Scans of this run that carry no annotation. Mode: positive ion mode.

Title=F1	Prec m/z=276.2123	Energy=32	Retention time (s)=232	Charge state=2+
|ProductMz|intensity|
|:-:|:-:|
|81.070|999|
|99.081|981|
|112.112|843|
|84.081|691|
|218.170|479|
|129.139|383|
|58.066|376|
|209.656|337|
|98.096|307|
|258.695|282|
//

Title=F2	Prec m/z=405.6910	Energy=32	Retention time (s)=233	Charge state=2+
|ProductMz|intensity|
|:-:|:-:|
|120.081|999|
|110.072|860|
|70.065|260|
|136.076|196|
|86.096|150|
|235.119|116|
|319.140|100|
|324.156|90|
|534.259|87|
|129.102|86|
//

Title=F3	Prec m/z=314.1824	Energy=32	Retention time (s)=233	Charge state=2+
|ProductMz|intensity|
|:-:|:-:|
|305.177|999|
|248.635|430|
|314.182|429|
|305.678|322|
|86.096|211|
|166.098|141|
|70.065|132|
|249.137|104|
|322.150|101|
|300.063|98|
//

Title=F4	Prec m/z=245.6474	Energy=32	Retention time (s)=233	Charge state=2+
|ProductMz|intensity|
|:-:|:-:|
|129.102|999|
|74.060|765|
|84.044|533|
|240.134|391|
|56.050|334|
|84.081|334|
|86.096|222|
|371.229|143|
|260.197|111|
|389.240|101|
//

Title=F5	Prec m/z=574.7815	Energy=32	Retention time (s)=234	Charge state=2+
|ProductMz|intensity|
|:-:|:-:|
|172.072|999|
|271.140|919|
|193.082|757|
|84.044|656|
|101.071|609|
|129.103|567|
|106.050|412|
|84.081|394|
|144.077|360|
|110.071|349|
//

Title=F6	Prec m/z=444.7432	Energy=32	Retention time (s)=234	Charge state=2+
|ProductMz|intensity|
|:-:|:-:|
|201.123|999|
|110.071|846|
|86.097|537|
|516.950|420|
|72.081|354|
|129.102|351|
|84.081|349|
|517.282|272|
|88.039|253|
|147.076|231|
//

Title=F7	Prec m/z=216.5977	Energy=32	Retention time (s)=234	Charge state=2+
|ProductMz|intensity|
|:-:|:-:|
|202.964|999|
|186.969|650|
|156.078|607|
|84.045|376|
|203.015|333|
|208.085|331|
|186.092|328|
|174.933|279|
|110.071|238|
|160.916|208|
//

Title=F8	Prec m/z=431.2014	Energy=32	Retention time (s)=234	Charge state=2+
|ProductMz|intensity|
|:-:|:-:|
|110.072|999|
|84.081|762|
|129.102|722|
|201.125|657|
|84.045|639|
|147.077|565|
|86.097|537|
|130.050|368|
|262.103|297|
|88.039|243|
//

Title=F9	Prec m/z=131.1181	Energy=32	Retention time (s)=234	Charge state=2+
|ProductMz|intensity|
|:-:|:-:|
|131.118|999|
|86.097|810|
|84.960|574|
|102.969|235|
|117.946|171|
|88.953|135|
|54.947|100|
|99.935|95|
|116.947|89|
|70.942|89|
//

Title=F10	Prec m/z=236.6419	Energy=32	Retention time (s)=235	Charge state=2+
|ProductMz|intensity|
|:-:|:-:|
|129.102|999|
|84.045|715|
|56.050|449|
|240.134|358|
|84.081|312|
|86.097|197|
|371.229|129|
|222.124|98|
|260.196|89|
|258.144|76|
//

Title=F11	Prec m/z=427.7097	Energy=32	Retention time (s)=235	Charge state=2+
|ProductMz|intensity|
|:-:|:-:|
|110.072|999|
|84.045|846|
|86.097|654|
|101.071|443|
|132.102|385|
|243.136|324|
|289.127|281|
|266.124|278|
|467.202|260|
|129.066|242|
//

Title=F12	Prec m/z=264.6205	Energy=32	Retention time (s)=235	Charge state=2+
|ProductMz|intensity|
|:-:|:-:|
|242.608|999|
|243.109|200|
|86.097|177|
|234.096|150|
|226.003|125|
|84.081|112|
|233.602|97|
|260.197|81|
|214.097|79|
|251.613|66|
//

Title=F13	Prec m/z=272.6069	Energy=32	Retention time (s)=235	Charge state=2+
|ProductMz|intensity|
|:-:|:-:|
|250.594|999|
|86.097|974|
|312.064|576|
|241.588|439|
|84.081|366|
|294.053|285|
|351.074|277|
|132.102|274|
|218.586|270|
|369.086|216|
//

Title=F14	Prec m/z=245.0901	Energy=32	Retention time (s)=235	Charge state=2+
|ProductMz|intensity|
|:-:|:-:|
|129.102|999|
|74.060|683|
|84.045|541|
|240.134|541|
|56.050|293|
|84.081|252|
|371.228|249|
|86.096|206|
|260.197|164|
|389.242|154|
//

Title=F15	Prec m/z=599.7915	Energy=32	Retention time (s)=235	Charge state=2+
|ProductMz|intensity|
|:-:|:-:|
|599.792|999|
|110.072|954|
|477.732|895|
|478.233|326|
|387.193|210|
|120.081|160|
|319.140|139|
|590.783|131|
|195.088|123|
|129.102|111|
//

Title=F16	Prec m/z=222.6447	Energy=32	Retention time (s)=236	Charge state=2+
|ProductMz|intensity|
|:-:|:-:|
|120.081|999|
|225.043|694|
|207.032|193|
|227.023|59|
|209.012|48|
//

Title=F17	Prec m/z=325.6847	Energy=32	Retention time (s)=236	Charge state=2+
|ProductMz|intensity|
|:-:|:-:|
|70.065|999|
|110.072|541|
|187.108|327|
|60.045|324|
|445.739|305|
|402.223|303|
|129.102|217|
|152.143|200|
|86.097|193|
|325.686|182|
//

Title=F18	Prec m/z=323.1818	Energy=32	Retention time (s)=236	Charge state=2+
|ProductMz|intensity|
|:-:|:-:|
|72.081|999|
|129.102|460|
|110.071|398|
|84.081|344|
|242.607|251|
|218.869|171|
|74.060|159|
|308.902|147|
|432.721|128|
|84.045|118|
//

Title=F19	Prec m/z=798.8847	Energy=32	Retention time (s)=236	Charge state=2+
|ProductMz|intensity|
|:-:|:-:|
|798.885|999|
|691.820|972|
|187.144|566|
|692.317|539|
|683.306|171|
|110.071|152|
|129.102|149|
|625.789|124|
|692.806|123|
|590.274|110|
//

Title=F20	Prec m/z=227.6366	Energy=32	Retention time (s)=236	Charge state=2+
|ProductMz|intensity|
|:-:|:-:|
|116.071|999|
|84.044|443|
|183.912|220|
|70.065|203|
|181.097|166|
|129.102|148|
|56.050|135|
|209.092|123|
|86.097|110|
|201.923|76|
//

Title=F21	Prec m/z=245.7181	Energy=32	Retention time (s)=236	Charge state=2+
|ProductMz|intensity|
|:-:|:-:|
|129.102|999|
|74.060|605|
|84.044|506|
|240.134|402|
|84.081|248|
|56.050|243|
|371.227|241|
|86.097|187|
|389.238|173|
|260.200|156|
//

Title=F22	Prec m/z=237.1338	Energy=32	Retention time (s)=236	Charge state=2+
|ProductMz|intensity|
|:-:|:-:|
|129.102|999|
|84.045|776|
|56.050|465|
|240.135|392|
|84.081|351|
|86.096|196|
|371.231|154|
|222.125|95|
|223.063|86|
|207.068|81|
//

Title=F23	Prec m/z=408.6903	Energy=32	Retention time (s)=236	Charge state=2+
|ProductMz|intensity|
|:-:|:-:|
|110.072|999|
|129.103|845|
|84.081|578|
|86.096|394|
|408.694|366|
|88.039|356|
|70.066|310|
|201.125|306|
|468.924|232|
|468.583|220|
//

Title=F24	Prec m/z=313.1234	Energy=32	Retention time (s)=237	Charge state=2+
|ProductMz|intensity|
|:-:|:-:|
|299.062|999|
|281.051|243|
|110.072|241|
|91.055|177|
|290.120|172|
|149.024|107|
|164.108|107|
|156.049|86|
|283.034|85|
|70.066|84|
//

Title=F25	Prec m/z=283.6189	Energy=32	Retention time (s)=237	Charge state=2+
|ProductMz|intensity|
|:-:|:-:|
|193.072|999|
|301.059|739|
|267.606|317|
|245.591|292|
|268.980|272|
|286.008|269|
|265.094|268|
|222.589|223|
|213.584|214|
|267.004|161|
//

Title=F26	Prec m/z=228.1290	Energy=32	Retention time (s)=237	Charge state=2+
|ProductMz|intensity|
|:-:|:-:|
|183.912|999|
|116.071|407|
|117.074|392|
|129.102|384|
|201.923|356|
|56.050|350|
|84.045|303|
|203.939|287|
|86.096|268|
|213.922|243|
//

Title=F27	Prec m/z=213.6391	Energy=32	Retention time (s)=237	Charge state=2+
|ProductMz|intensity|
|:-:|:-:|
|185.104|999|
|167.089|339|
|183.913|257|
|170.079|211|
|110.024|171|
|111.028|168|
|69.070|104|
|201.924|94|
|203.938|84|
|70.073|82|
//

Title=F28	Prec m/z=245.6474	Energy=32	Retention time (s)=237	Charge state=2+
|ProductMz|intensity|
|:-:|:-:|
|129.102|999|
|74.060|643|
|84.044|578|
|240.134|442|
|84.081|321|
|56.050|254|
|86.097|163|
|260.201|107|
|371.228|103|
|484.433|100|
//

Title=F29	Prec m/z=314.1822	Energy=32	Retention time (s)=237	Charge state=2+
|ProductMz|intensity|
|:-:|:-:|
|300.062|999|
|305.178|737|
|248.636|390|
|116.071|380|
|70.065|299|
|110.071|252|
|86.096|231|
|305.676|208|
|301.057|127|
|282.054|123|
//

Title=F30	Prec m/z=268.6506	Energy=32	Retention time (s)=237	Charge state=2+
|ProductMz|intensity|
|:-:|:-:|
|268.651|999|
|86.097|857|
|189.106|552|
|110.072|497|
|156.027|302|
|405.202|275|
|203.104|232|
|132.102|204|
|232.095|163|
|240.150|108|
//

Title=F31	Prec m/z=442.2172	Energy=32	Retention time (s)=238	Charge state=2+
|ProductMz|intensity|
|:-:|:-:|
|442.214|999|
|84.081|770|
|110.072|755|
|129.102|705|
|335.170|705|
|450.729|657|
|72.081|558|
|156.077|435|
|84.045|247|
|335.679|234|
//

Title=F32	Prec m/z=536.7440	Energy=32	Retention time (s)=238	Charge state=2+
|ProductMz|intensity|
|:-:|:-:|
|536.744|999|
|110.072|781|
|421.717|200|
|527.738|124|
|268.137|112|
|705.362|111|
|253.094|111|
|528.232|105|
|590.338|103|
|472.695|91|
//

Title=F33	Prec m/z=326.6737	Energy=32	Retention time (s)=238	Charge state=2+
|ProductMz|intensity|
|:-:|:-:|
|74.060|999|
|317.670|872|
|70.065|847|
|84.045|724|
|110.072|626|
|281.019|588|
|86.097|417|
|203.104|417|
|210.114|409|
|98.984|376|
//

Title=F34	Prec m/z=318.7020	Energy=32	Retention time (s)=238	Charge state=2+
|ProductMz|intensity|
|:-:|:-:|
|318.702|999|
|205.082|793|
|86.096|476|
|84.081|376|
|287.186|284|
|159.077|185|
|110.071|184|
|229.118|139|
|352.249|120|
|296.194|115|
//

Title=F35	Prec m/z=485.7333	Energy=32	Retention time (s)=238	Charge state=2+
|ProductMz|intensity|
|:-:|:-:|
|110.071|999|
|485.732|679|
|136.076|551|
|70.065|408|
|403.689|340|
|72.081|209|
|84.081|201|
|378.690|196|
|129.102|184|
|84.044|163|
//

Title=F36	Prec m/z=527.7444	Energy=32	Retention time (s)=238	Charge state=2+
|ProductMz|intensity|
|:-:|:-:|
|527.744|999|
|110.071|960|
|471.201|854|
|86.097|509|
|471.704|307|
|84.044|191|
|243.109|183|
|844.355|172|
|187.145|159|
|101.071|140|
//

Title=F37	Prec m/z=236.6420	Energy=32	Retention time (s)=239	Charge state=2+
|ProductMz|intensity|
|:-:|:-:|
|223.064|999|
|222.978|279|
|207.070|235|
|129.102|234|
|206.979|170|
|84.045|160|
|204.964|146|
|192.964|132|
|73.047|107|
|56.050|101|
//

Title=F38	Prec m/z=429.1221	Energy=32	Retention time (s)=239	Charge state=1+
|ProductMz|intensity|
|:-:|:-:|
|429.122|999|
|411.112|51|
|393.101|24|
|235.061|9|
|217.051|8|
//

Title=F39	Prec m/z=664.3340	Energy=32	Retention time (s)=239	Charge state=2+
|ProductMz|intensity|
|:-:|:-:|
|664.334|999|
|129.102|165|
|110.072|153|
|591.305|109|
|582.292|95|
|147.076|82|
|534.758|67|
|187.145|65|
|606.820|59|
|187.108|55|
//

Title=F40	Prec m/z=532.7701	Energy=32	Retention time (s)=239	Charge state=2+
|ProductMz|intensity|
|:-:|:-:|
|532.771|999|
|187.144|388|
|461.548|257|
|476.228|209|
|691.820|184|
|461.880|148|
|692.320|108|
|476.732|86|
|101.071|81|
|110.072|75|
//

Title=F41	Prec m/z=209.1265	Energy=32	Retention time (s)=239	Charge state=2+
|ProductMz|intensity|
|:-:|:-:|
|154.608|999|
|177.611|749|
|84.045|640|
|266.161|595|
|240.146|526|
|70.065|420|
|288.203|386|
|69.070|375|
|181.097|350|
|86.097|300|
//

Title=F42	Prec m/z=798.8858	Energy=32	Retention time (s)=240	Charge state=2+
|ProductMz|intensity|
|:-:|:-:|
|798.885|999|
|691.817|836|
|187.144|525|
|692.319|452|
|683.304|220|
|110.072|211|
|129.103|148|
|625.790|133|
|790.365|120|
|1382.613|117|
//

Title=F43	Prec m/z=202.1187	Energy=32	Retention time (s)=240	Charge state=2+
|ProductMz|intensity|
|:-:|:-:|
|288.204|999|
|70.029|852|
|86.097|689|
|189.000|393|
|74.024|355|
|70.065|237|
|175.120|203|
|160.015|193|
|183.912|176|
|132.101|175|
//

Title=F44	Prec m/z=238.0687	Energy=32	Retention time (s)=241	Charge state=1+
|ProductMz|intensity|
|:-:|:-:|
|192.102|999|
|224.064|587|
|146.097|457|
|141.016|126|
|208.070|78|
|123.005|54|
|207.980|47|
|223.982|47|
|175.953|47|
|193.965|43|
//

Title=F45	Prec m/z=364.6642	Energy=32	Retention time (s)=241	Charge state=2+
|ProductMz|intensity|
|:-:|:-:|
|130.050|999|
|110.071|966|
|84.045|864|
|147.077|596|
|368.118|452|
|101.071|250|
|88.040|248|
|102.055|245|
|86.097|231|
|74.060|231|
//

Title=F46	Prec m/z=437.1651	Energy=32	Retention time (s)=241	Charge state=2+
|ProductMz|intensity|
|:-:|:-:|
|70.065|999|
|84.044|677|
|110.072|633|
|84.081|421|
|129.103|375|
|101.072|355|
|86.097|346|
|227.068|314|
|260.127|308|
|163.071|297|
//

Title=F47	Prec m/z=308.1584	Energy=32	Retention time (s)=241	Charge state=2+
|ProductMz|intensity|
|:-:|:-:|
|86.096|999|
|72.081|937|
|209.165|769|
|74.060|699|
|84.044|559|
|110.072|506|
|203.104|490|
|285.184|424|
|84.081|383|
|98.097|362|
//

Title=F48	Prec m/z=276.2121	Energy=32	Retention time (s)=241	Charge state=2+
|ProductMz|intensity|
|:-:|:-:|
|85.029|999|
|81.070|685|
|112.112|587|
|99.080|546|
|84.081|479|
|145.050|457|
|267.701|284|
|267.207|271|
|209.656|242|
|218.170|234|
//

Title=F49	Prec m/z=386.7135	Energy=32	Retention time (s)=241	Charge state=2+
|ProductMz|intensity|
|:-:|:-:|
|110.072|999|
|74.060|315|
|156.077|201|
|70.065|141|
|129.103|131|
|84.045|131|
|86.096|111|
|386.715|102|
|551.786|101|
|111.075|86|
//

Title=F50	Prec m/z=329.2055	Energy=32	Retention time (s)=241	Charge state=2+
|ProductMz|intensity|
|:-:|:-:|
|129.102|999|
|329.208|516|
|442.283|509|
|84.081|358|
|98.985|325|
|110.071|222|
|311.133|196|
|116.071|159|
|216.131|147|
|214.131|140|
//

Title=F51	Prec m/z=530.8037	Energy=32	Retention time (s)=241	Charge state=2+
|ProductMz|intensity|
|:-:|:-:|
|129.102|999|
|530.804|379|
|84.081|326|
|186.124|180|
|203.103|108|
|147.076|90|
|234.108|80|
|490.262|79|
|589.331|69|
|415.758|67|
//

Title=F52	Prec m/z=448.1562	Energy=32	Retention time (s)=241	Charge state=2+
|ProductMz|intensity|
|:-:|:-:|
|72.081|999|
|110.071|429|
|159.077|413|
|564.907|291|
|84.045|263|
|84.081|260|
|136.076|234|
|753.817|195|
|803.800|176|
|129.103|175|
//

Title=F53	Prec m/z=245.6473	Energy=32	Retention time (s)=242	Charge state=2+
|ProductMz|intensity|
|:-:|:-:|
|129.102|999|
|419.225|335|
|74.060|316|
|186.124|299|
|84.045|280|
|240.134|257|
|234.109|256|
|84.081|251|
|56.050|149|
|86.096|110|
//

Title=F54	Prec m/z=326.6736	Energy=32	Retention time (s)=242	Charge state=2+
|ProductMz|intensity|
|:-:|:-:|
|74.060|999|
|84.044|842|
|98.984|716|
|70.065|654|
|317.670|635|
|84.081|552|
|203.102|499|
|129.103|481|
|86.096|479|
|308.172|458|
//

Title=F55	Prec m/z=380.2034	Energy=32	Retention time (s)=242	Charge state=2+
|ProductMz|intensity|
|:-:|:-:|
|72.081|999|
|129.102|869|
|88.039|732|
|87.056|468|
|172.072|427|
|240.134|336|
|209.092|294|
|226.118|281|
|84.081|267|
|239.151|262|
//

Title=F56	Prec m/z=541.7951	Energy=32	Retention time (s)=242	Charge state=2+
|ProductMz|intensity|
|:-:|:-:|
|541.795|999|
|129.102|310|
|724.400|130|
|84.081|127|
|203.102|99|
|611.314|89|
|852.495|66|
|426.748|62|
|140.071|52|
|512.242|50|
//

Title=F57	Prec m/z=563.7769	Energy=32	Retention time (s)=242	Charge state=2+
|ProductMz|intensity|
|:-:|:-:|
|563.777|999|
|548.772|69|
|541.765|60|
|191.041|60|
|448.731|32|
|542.262|26|
|549.274|25|
|554.769|24|
|526.757|23|
|1104.571|23|
//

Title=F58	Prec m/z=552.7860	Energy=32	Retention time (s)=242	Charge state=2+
|ProductMz|intensity|
|:-:|:-:|
|552.786|999|
|1082.584|56|
|544.272|50|
|530.769|38|
|234.109|36|
|488.756|31|
|147.077|30|
|852.492|28|
|129.102|27|
|130.050|24|
//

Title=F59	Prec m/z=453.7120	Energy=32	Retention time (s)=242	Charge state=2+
|ProductMz|intensity|
|:-:|:-:|
|147.077|999|
|130.050|613|
|84.045|298|
|129.066|196|
|240.097|174|
|101.071|136|
|102.055|132|
|218.115|107|
|212.103|88|
|224.178|83|
//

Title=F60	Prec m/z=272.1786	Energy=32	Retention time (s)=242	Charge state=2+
|ProductMz|intensity|
|:-:|:-:|
|74.060|999|
|129.102|845|
|84.044|687|
|86.096|547|
|72.081|512|
|84.081|350|
|56.050|292|
|203.103|281|
|240.134|277|
|313.260|275|
//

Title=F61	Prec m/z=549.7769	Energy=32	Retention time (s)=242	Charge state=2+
|ProductMz|intensity|
|:-:|:-:|
|549.777|999|
|541.265|120|
|201.123|115|
|527.765|100|
|110.072|93|
|711.386|85|
|318.180|82|
|129.102|77|
|84.081|75|
|540.764|74|
//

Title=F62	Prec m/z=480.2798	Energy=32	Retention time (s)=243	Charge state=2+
|ProductMz|intensity|
|:-:|:-:|
|129.102|999|
|240.134|304|
|480.280|300|
|84.081|266|
|490.262|185|
|471.275|181|
|186.124|180|
|589.331|119|
|371.231|113|
|110.072|111|
//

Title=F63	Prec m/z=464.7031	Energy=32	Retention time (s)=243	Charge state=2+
|ProductMz|intensity|
|:-:|:-:|
|84.044|999|
|129.066|925|
|671.299|822|
|240.098|717|
|384.146|707|
|147.076|557|
|102.054|502|
|570.245|489|
|110.071|410|
|84.081|410|
//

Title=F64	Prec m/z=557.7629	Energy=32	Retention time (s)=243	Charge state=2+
|ProductMz|intensity|
|:-:|:-:|
|557.765|999|
|129.102|884|
|535.750|814|
|84.081|534|
|526.743|515|
|535.246|453|
|110.072|415|
|548.759|388|
|536.244|380|
|551.239|331|
//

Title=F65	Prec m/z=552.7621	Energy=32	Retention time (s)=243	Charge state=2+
|ProductMz|intensity|
|:-:|:-:|
|1082.589|999|
|544.274|944|
|129.102|759|
|234.108|721|
|84.081|674|
|147.076|664|
|530.773|575|
|488.756|567|
|110.071|530|
|355.162|474|
//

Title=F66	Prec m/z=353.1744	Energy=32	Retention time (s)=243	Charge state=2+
|ProductMz|intensity|
|:-:|:-:|
|86.096|999|
|129.103|577|
|88.039|452|
|132.102|370|
|84.081|298|
|175.072|259|
|574.246|168|
|459.218|114|
|130.050|114|
|503.285|98|
//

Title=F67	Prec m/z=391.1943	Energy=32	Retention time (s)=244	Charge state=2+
|ProductMz|intensity|
|:-:|:-:|
|110.071|999|
|149.024|448|
|72.081|268|
|74.060|261|
|84.044|259|
|391.195|178|
|432.192|162|
|56.050|147|
|129.102|118|
|486.544|114|
//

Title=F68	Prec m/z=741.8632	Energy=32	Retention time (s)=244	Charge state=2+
|ProductMz|intensity|
|:-:|:-:|
|634.797|999|
|741.866|602|
|187.144|468|
|635.297|386|
|1268.589|120|
|129.102|115|
|110.071|106|
|215.140|75|
|590.272|75|
|218.150|69|
//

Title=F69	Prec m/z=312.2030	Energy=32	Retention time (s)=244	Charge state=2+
|ProductMz|intensity|
|:-:|:-:|
|299.062|999|
|74.060|350|
|110.072|290|
|312.204|259|
|281.051|245|
|84.045|220|
|86.097|203|
|156.078|187|
|302.665|167|
|84.081|149|
//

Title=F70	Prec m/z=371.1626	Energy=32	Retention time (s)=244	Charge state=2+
|ProductMz|intensity|
|:-:|:-:|
|86.096|999|
|110.072|935|
|129.103|596|
|84.081|450|
|156.077|313|
|143.118|278|
|72.081|208|
|84.044|195|
|87.100|181|
|88.040|176|
//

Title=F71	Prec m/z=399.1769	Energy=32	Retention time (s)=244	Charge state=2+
|ProductMz|intensity|
|:-:|:-:|
|110.071|999|
|86.096|732|
|201.123|530|
|88.039|437|
|84.081|373|
|129.102|363|
|156.077|292|
|87.055|151|
|158.092|120|
|70.029|113|
//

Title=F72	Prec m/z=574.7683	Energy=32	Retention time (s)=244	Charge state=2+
|ProductMz|intensity|
|:-:|:-:|
|110.072|999|
|129.103|631|
|84.081|364|
|201.123|348|
|84.044|290|
|86.097|270|
|231.099|256|
|156.077|234|
|203.102|218|
|215.138|169|
//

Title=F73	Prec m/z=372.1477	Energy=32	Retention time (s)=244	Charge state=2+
|ProductMz|intensity|
|:-:|:-:|
|110.071|999|
|129.102|764|
|84.081|728|
|156.077|335|
|281.158|267|
|309.156|231|
|86.096|138|
|141.102|113|
|266.155|112|
|344.197|94|
//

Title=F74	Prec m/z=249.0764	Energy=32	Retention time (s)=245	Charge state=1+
|ProductMz|intensity|
|:-:|:-:|
|249.075|999|
|221.103|220|
|110.071|220|
|176.083|167|
|231.063|53|
|84.043|48|
|234.950|47|
|176.110|43|
|204.072|34|
|84.959|32|
//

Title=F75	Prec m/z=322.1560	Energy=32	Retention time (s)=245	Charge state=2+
|ProductMz|intensity|
|:-:|:-:|
|110.071|999|
|304.177|459|
|86.096|233|
|129.103|136|
|84.081|129|
|84.044|94|
|218.868|87|
|95.060|80|
|278.200|69|
|122.071|61|
//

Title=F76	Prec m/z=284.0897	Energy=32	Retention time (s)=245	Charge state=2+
|ProductMz|intensity|
|:-:|:-:|
|110.072|999|
|267.109|873|
|249.098|770|
|129.103|513|
|266.123|478|
|156.077|435|
|221.103|423|
|248.115|423|
|286.010|378|
|220.119|311|
//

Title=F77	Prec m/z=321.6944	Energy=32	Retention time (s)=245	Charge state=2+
|ProductMz|intensity|
|:-:|:-:|
|110.071|999|
|85.029|718|
|304.179|432|
|99.080|317|
|86.096|249|
|145.050|248|
|86.032|230|
|84.081|174|
|95.085|168|
|100.084|133|
//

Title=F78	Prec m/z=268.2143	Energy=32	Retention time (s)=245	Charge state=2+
|ProductMz|intensity|
|:-:|:-:|
|268.214|999|
|259.702|987|
|112.112|333|
|250.696|293|
|84.081|274|
|260.203|257|
|58.065|256|
|407.290|237|
|213.162|142|
|478.366|82|
//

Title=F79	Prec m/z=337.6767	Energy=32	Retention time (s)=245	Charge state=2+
|ProductMz|intensity|
|:-:|:-:|
|84.044|999|
|86.096|635|
|297.156|380|
|226.120|339|
|288.151|317|
|397.185|246|
|110.072|235|
|72.081|219|
|102.055|203|
|525.240|200|
//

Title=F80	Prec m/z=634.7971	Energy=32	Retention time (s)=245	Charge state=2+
|ProductMz|intensity|
|:-:|:-:|
|634.798|999|
|110.071|150|
|129.102|129|
|590.274|88|
|101.071|75|
|157.097|75|
|218.150|74|
|626.288|65|
|625.793|59|
|216.098|53|
//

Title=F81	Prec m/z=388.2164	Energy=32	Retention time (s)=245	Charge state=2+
|ProductMz|intensity|
|:-:|:-:|
|110.072|999|
|129.103|632|
|171.819|366|
|59.099|344|
|150.133|316|
//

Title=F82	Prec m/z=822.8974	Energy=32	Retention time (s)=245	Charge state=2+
|ProductMz|intensity|
|:-:|:-:|
|822.893|999|
|800.888|434|
|813.895|340|
|801.385|206|
|156.078|203|
|814.395|199|
|129.102|179|
|718.259|159|
|778.391|125|
|791.882|122|
//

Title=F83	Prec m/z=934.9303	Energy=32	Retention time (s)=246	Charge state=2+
|ProductMz|intensity|
|:-:|:-:|
|934.918|999|
|129.103|93|
|386.206|44|
|926.418|34|
|926.914|33|
|138.055|31|
|806.386|31|
|925.874|27|
|204.086|27|
|796.439|25|
//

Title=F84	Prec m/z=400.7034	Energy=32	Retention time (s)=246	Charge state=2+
|ProductMz|intensity|
|:-:|:-:|
|110.072|999|
|129.103|760|
|201.123|552|
|84.081|482|
|156.077|466|
|86.097|438|
|202.125|268|
|88.040|220|
|111.075|169|
|203.128|135|
//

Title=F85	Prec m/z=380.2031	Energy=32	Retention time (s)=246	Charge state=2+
|ProductMz|intensity|
|:-:|:-:|
|110.072|999|
|84.081|724|
|129.102|652|
|86.097|382|
|156.077|322|
|70.065|299|
|187.145|282|
|372.462|214|
|369.519|198|
|368.206|192|
//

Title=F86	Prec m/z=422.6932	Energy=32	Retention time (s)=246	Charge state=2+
|ProductMz|intensity|
|:-:|:-:|
|129.102|999|
|84.081|718|
|70.065|446|
|203.103|344|
|204.134|266|
|275.172|242|
|615.422|220|
|147.113|197|
|110.072|193|
|74.060|171|
//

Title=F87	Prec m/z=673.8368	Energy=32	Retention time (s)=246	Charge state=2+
|ProductMz|intensity|
|:-:|:-:|
|673.838|999|
|664.832|157|
|665.333|125|
|129.102|99|
|691.338|92|
|576.313|88|
|226.078|87|
|947.490|79|
|819.432|75|
|337.150|67|
//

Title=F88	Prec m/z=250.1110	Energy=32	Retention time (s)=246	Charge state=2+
|ProductMz|intensity|
|:-:|:-:|
|110.071|999|
|86.097|974|
|88.039|955|
|253.093|505|
|308.099|487|
|69.070|332|
|332.100|303|
|422.169|228|
|269.158|221|
|188.093|215|
//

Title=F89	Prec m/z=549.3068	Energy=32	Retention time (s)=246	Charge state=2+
|ProductMz|intensity|
|:-:|:-:|
|549.306|999|
|129.102|332|
|84.081|170|
|110.071|156|
|156.077|81|
|203.102|81|
|201.124|78|
|534.258|64|
|86.097|56|
|529.309|55|
//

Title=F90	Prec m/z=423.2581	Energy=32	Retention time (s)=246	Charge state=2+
|ProductMz|intensity|
|:-:|:-:|
|423.259|999|
|129.102|713|
|84.081|511|
|70.065|457|
|203.103|250|
|204.135|182|
|275.172|159|
|110.071|142|
|74.060|128|
|147.113|126|
//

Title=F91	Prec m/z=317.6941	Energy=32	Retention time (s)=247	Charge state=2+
|ProductMz|intensity|
|:-:|:-:|
|317.695|999|
|241.107|558|
|85.029|410|
|115.076|397|
|84.081|303|
|286.179|302|
|97.065|126|
|255.178|125|
|145.049|120|
|308.690|117|
//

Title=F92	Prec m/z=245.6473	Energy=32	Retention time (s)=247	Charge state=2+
|ProductMz|intensity|
|:-:|:-:|
|129.102|999|
|183.912|967|
|74.060|689|
|84.045|551|
|240.135|466|
|217.954|414|
|213.962|337|
|56.050|333|
|199.944|325|
|84.080|312|
//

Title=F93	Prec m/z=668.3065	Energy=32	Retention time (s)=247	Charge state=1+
|ProductMz|intensity|
|:-:|:-:|
|110.071|999|
|84.044|962|
|72.081|847|
|216.099|814|
|159.077|811|
|129.102|724|
|193.081|670|
|84.081|649|
|106.049|606|
|60.045|531|
//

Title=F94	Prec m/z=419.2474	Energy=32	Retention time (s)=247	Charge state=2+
|ProductMz|intensity|
|:-:|:-:|
|84.045|999|
|72.081|800|
|86.097|790|
|84.081|745|
|74.060|745|
|129.103|715|
|110.072|699|
|475.930|487|
|203.104|415|
|551.796|403|
//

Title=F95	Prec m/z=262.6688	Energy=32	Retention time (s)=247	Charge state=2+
|ProductMz|intensity|
|:-:|:-:|
|70.065|999|
|110.071|682|
|114.055|493|
|147.044|467|
|262.668|443|
|206.127|389|
|248.971|377|
|248.899|256|
|234.113|218|
|84.959|165|
//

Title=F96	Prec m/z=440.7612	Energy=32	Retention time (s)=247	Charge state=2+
|ProductMz|intensity|
|:-:|:-:|
|293.112|999|
|102.055|749|
|259.091|748|
|110.072|723|
|182.083|500|
|201.124|484|
|136.076|462|
|130.050|450|
|84.044|426|
|247.107|397|
//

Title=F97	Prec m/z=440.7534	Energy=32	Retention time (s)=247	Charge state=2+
|ProductMz|intensity|
|:-:|:-:|
|293.115|999|
|110.071|941|
|259.094|728|
|102.055|696|
|247.108|638|
|84.044|608|
|182.081|528|
|201.123|524|
|136.077|485|
|86.096|405|
//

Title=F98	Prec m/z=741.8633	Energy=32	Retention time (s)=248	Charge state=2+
|ProductMz|intensity|
|:-:|:-:|
|634.798|999|
|741.866|622|
|187.144|403|
|635.297|366|
|1268.583|138|
|129.103|105|
|110.071|91|
|215.139|75|
|157.097|66|
|590.269|66|
//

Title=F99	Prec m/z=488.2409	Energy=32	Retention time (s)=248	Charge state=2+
|ProductMz|intensity|
|:-:|:-:|
|72.081|999|
|129.103|664|
|147.076|565|
|84.044|446|
|130.048|395|
|84.081|360|
|101.071|358|
|234.109|303|
|88.040|230|
|272.121|205|
//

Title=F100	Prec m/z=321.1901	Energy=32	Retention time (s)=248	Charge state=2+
|ProductMz|intensity|
|:-:|:-:|
|129.102|999|
|85.029|955|
|402.246|610|
|84.081|391|
|289.160|381|
|86.032|346|
|99.081|309|
|145.050|266|
|146.054|255|
|264.650|219|
//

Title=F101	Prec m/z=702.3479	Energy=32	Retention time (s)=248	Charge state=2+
|ProductMz|intensity|
|:-:|:-:|
|702.350|999|
|576.310|61|
|947.493|59|
|691.336|59|
|129.102|54|
|819.434|45|
|172.072|40|
|477.243|35|
|159.077|34|
|187.072|33|
//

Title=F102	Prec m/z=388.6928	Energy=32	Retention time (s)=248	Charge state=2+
|ProductMz|intensity|
|:-:|:-:|
|86.096|999|
|132.102|521|
|84.044|294|
|88.039|235|
|129.102|202|
|254.125|169|
|644.276|157|
|87.100|137|
|87.055|133|
|529.251|130|
//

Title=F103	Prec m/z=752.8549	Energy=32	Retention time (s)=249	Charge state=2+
|ProductMz|intensity|
|:-:|:-:|
|752.846|999|
|645.789|331|
|187.143|268|
|129.103|181|
|646.287|116|
|1290.578|113|
|675.232|89|
|157.098|73|
|640.777|64|
|295.140|58|
//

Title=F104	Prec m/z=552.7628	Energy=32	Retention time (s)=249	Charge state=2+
|ProductMz|intensity|
|:-:|:-:|
|147.077|999|
|234.108|742|
|129.102|678|
|130.050|637|
|84.044|560|
|337.151|411|
|101.071|348|
|226.081|334|
|84.081|248|
|336.166|245|
//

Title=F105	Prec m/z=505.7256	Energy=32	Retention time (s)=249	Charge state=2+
|ProductMz|intensity|
|:-:|:-:|
|136.076|999|
|129.102|327|
|221.093|200|
|505.726|191|
|110.072|146|
|84.081|139|
|262.139|90|
|661.311|89|
|847.381|89|
|84.044|87|
//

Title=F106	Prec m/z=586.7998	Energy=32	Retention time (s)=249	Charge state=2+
|ProductMz|intensity|
|:-:|:-:|
|586.800|999|
|129.102|991|
|110.071|671|
|84.081|398|
|84.044|189|
|105.066|178|
|216.098|170|
|201.122|144|
|186.123|143|
|577.787|130|
//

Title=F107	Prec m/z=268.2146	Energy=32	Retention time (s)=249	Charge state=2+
|ProductMz|intensity|
|:-:|:-:|
|268.214|999|
|259.701|936|
|112.112|331|
|84.081|278|
|250.696|270|
|260.204|241|
|58.065|239|
|407.292|236|
|213.162|176|
|222.169|97|
//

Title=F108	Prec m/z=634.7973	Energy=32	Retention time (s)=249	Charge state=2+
|ProductMz|intensity|
|:-:|:-:|
|634.797|999|
|129.103|117|
|110.071|113|
|590.275|82|
|625.794|68|
|626.288|60|
|157.097|60|
|218.151|59|
|101.071|54|
|216.098|48|
//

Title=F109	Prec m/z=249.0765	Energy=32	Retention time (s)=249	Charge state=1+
|ProductMz|intensity|
|:-:|:-:|
|249.075|999|
|234.950|197|
|192.909|62|
|174.903|57|
|84.959|56|
|231.066|43|
|116.070|40|
|160.070|33|
|165.951|31|
|230.887|28|
//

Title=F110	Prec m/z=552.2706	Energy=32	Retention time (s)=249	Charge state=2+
|ProductMz|intensity|
|:-:|:-:|
|147.077|999|
|234.109|682|
|130.050|588|
|84.044|472|
|129.102|421|
|337.151|355|
|226.078|309|
|336.166|241|
|101.071|237|
|704.361|235|
//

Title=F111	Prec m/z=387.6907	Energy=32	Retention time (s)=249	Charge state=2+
|ProductMz|intensity|
|:-:|:-:|
|86.097|999|
|132.102|487|
|643.276|345|
|84.045|281|
|254.124|209|
|88.039|206|
|271.152|172|
|247.129|171|
|528.255|164|
|400.198|149|
//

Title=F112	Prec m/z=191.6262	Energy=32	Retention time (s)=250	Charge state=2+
|ProductMz|intensity|
|:-:|:-:|
|156.077|999|
|86.096|732|
|145.967|366|
|110.071|291|
|127.956|262|
|177.957|257|
|159.946|195|
|269.161|187|
|251.150|169|
|163.976|114|
//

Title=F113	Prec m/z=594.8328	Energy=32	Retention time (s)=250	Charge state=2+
|ProductMz|intensity|
|:-:|:-:|
|129.102|999|
|594.834|782|
|586.323|476|
|84.081|367|
|585.829|321|
|186.124|202|
|234.109|191|
|147.077|182|
|130.050|154|
|586.817|154|
//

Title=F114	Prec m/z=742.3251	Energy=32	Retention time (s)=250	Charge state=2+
|ProductMz|intensity|
|:-:|:-:|
|634.798|999|
|635.298|529|
|187.144|517|
|129.102|363|
|445.240|333|
|629.786|324|
|946.417|181|
|157.098|172|
|295.141|159|
|185.092|145|
//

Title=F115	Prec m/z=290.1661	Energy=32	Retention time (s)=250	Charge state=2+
|ProductMz|intensity|
|:-:|:-:|
|70.065|999|
|276.076|937|
|110.072|611|
|258.065|514|
|116.071|351|
|290.167|235|
|200.060|120|
|128.002|119|
|218.070|117|
|86.096|115|
//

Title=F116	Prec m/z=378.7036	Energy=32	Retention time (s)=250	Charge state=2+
|ProductMz|intensity|
|:-:|:-:|
|378.704|999|
|369.697|592|
|86.097|558|
|313.157|429|
|322.162|334|
|84.045|308|
|351.063|223|
|114.067|222|
|370.197|216|
|102.056|154|
//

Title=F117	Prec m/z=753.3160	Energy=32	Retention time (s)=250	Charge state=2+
|ProductMz|intensity|
|:-:|:-:|
|753.324|999|
|129.103|109|
|645.784|72|
|187.143|68|
|646.288|48|
|675.242|35|
|157.097|27|
|186.124|27|
|295.143|25|
|603.263|24|
//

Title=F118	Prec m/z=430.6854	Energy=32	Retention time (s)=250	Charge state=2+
|ProductMz|intensity|
|:-:|:-:|
|110.072|999|
|129.102|947|
|201.123|884|
|480.930|693|
|86.096|618|
|84.081|561|
|154.049|379|
|156.077|304|
|84.044|303|
|88.039|294|
//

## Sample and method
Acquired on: Thermo Q Exactive HF-X Orbitrap
Run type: pooled QC
Run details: chromatography: Reversed phase; Acquity UPLC HSS T3 C18 (100 x 2.1mm, 1.8um); material: Seminal plasma
Data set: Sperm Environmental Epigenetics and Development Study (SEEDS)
